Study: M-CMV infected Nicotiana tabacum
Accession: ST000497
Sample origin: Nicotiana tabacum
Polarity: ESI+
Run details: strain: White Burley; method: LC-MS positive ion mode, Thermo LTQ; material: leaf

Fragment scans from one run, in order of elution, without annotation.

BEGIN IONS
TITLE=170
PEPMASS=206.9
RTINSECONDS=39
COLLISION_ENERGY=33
122.8 999
END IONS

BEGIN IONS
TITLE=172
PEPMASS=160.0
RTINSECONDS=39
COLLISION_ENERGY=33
141.0 999
142.9 878
105.9 228
98.0 144
113.1 108
72.0 61
END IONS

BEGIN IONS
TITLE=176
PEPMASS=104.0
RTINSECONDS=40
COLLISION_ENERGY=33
104.0 999
END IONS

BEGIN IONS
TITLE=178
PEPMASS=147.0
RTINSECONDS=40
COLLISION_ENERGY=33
129.9 999
END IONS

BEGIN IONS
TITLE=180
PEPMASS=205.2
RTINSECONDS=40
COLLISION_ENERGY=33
187.1 999
170.0 366
186.2 115
169.1 69
188.1 32
END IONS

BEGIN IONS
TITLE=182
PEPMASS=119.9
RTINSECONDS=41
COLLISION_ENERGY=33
101.9 999
73.8 900
119.9 505
END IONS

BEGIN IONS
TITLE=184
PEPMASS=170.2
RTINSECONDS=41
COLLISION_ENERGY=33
152.0 999
77.9 911
73.8 337
141.1 275
151.0 156
122.9 102
152.9 75
101.9 74
133.9 74
142.2 57
55.9 49
79.0 40
88.9 21
END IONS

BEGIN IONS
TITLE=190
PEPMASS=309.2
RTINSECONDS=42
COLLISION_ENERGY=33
291.1 999
273.2 209
274.2 21
END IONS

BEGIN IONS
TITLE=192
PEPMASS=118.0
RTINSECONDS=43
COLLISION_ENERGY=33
99.9 999
117.9 938
101.0 146
86.9 20
END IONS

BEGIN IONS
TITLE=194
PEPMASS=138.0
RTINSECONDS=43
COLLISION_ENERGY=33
138.0 999
118.9 133
90.8 50
108.8 23
120.0 10
END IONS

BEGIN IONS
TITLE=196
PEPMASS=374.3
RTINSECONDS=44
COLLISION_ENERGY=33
339.2 999
338.3 338
169.9 86
357.1 79
356.2 38
END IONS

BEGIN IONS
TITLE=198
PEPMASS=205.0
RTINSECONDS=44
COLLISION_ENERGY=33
187.0 999
170.1 351
186.0 177
169.2 83
187.9 50
158.1 26
159.0 24
END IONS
